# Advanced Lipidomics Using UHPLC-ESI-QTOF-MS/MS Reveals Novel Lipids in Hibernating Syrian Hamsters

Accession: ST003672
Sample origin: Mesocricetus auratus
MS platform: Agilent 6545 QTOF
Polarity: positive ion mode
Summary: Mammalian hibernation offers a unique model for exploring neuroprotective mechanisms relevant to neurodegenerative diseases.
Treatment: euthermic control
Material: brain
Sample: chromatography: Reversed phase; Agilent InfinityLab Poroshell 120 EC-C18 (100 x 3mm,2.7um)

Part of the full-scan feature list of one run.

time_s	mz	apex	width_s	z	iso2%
736	878.817	8.2e3	6	1	24
737	836.695	2.1e4	5	-	-
737	814.712	1.1e4	4	-	-
737	872.765	7.2e3	6	1	-
738	870.695	2.0e4	7	1	18
738	628.375	1.1e4	5	1	-
738	902.731	7.9e3	7	1	20
739	844.679	3.2e4	6	1	15
739	708.697	2.5e4	5	1	-
739	1095.323	1.6e4	4	1	99
739	623.617	9.1e3	32	1	-
739	650.644	7.3e3	4	-	-
740	720.697	1.1e4	5	1	-
741	694.682	8.8e3	4	1	-
741	1090.851	6.9e3	5	1	37
743	786.637	1.9e4	5	1	15
743	812.653	9.4e3	5	1	18
747	1169.341	1.9e4	5	1	-
748	906.848	1.3e4	8	1	20
749	582.582	6.4e4	6	1	7
749	1050.857	9.4e3	5	1	-
749	637.624	7.1e3	26	1	17
750	708.698	1.3e4	4	1	-
751	937.739	8.0e3	5	1	27
753	773.643	2.8e4	5	1	15
755	1243.360	2.3e4	4	1	-
755	1203.334	7.3e3	4	1	67
756	757.650	3.1e5	5	1	11
756	699.596	3.3e4	5	1	14
756	721.577	1.1e4	6	1	15
758	872.710	7.8e3	7	1	19
763	1317.379	2.3e4	4	1	-
763	1277.352	7.6e3	4	1	79
766	853.682	1.2e5	4	1	17
766	812.655	1.7e4	4	1	16
766	795.628	8.8e3	5	1	-
771	1392.399	2.7e4	4	1	83
771	1391.398	1.9e4	4	-	-
772	951.756	8.6e3	4	1	21
780	1465.416	1.3e4	5	1	-
789	1539.434	9.1e3	4	1	-
794	911.766	9.0e3	13	1	-
796	833.734	8.8e3	11	1	-
797	921.748	7.2e5	5	1	19
797	880.720	9.2e4	4	1	17
797	863.693	3.2e4	4	1	18
797	885.674	3.1e4	4	1	18
797	901.648	1.1e4	5	1	29
799	1614.454	9.6e3	4	1	102
804	821.734	7.5e3	12	1	-
807	847.749	9.4e3	11	1	-
809	939.800	7.6e3	20	1	22
814	809.734	1.5e4	9	1	17
817	835.750	1.5e4	8	1	-
819	304.300	1.2e4	463	-	-
820	861.765	1.6e4	10	1	-
821	887.781	7.0e3	13	1	-
827	823.750	1.5e4	15	1	18
830	849.765	1.2e4	13	1	-
832	875.781	1.1e4	12	1	-
834	989.807	1.4e4	6	1	26
842	837.766	3.2e4	9	1	14
842	796.738	1.3e4	9	1	15
843	941.828	8.4e3	9	1	23
844	915.812	1.2e4	9	1	23
845	863.781	1.7e4	11	1	-
845	889.796	1.5e4	12	1	20
850	156.138	8.1e3	387	-	-
857	851.781	2.4e4	14	1	16
857	877.796	8.3e3	15	1	-
857	810.754	7.9e3	15	1	20
858	130.159	9.4e3	370	-	-
873	917.828	1.9e4	10	1	22
873	943.843	1.8e4	9	1	20
874	891.812	1.5e4	10	1	19
875	865.797	4.3e4	9	1	17
875	824.770	1.3e4	10	1	18
893	879.812	1.0e4	17	1	17
901	213.009	7.7e3	349	-	-
914	893.828	1.9e4	9	1	18
917	110.097	8.8e3	370	-	-
921	402.358	8.8e3	386	-	-
926	241.003	1.4e4	349	-	-
949	111.092	2.3e4	370	-	-
960	921.859	2.0e4	9	1	18
964	170.154	1.5e4	384	-	-
1001	125.107	3.2e4	371	-	-
1015	949.890	2.1e4	10	1	22
1015	908.864	6.9e3	10	1	24
1069	139.123	1.7e4	370	-	-
1078	268.998	1.1e4	313	1	-
1079	102.128	8.9e4	368	1	-
1081	543.343	2.7e4	4	1	-
1085	104.107	1.6e4	4	-	-
1085	157.108	1.3e4	3	-	-
1085	132.077	1.1e4	4	-	-
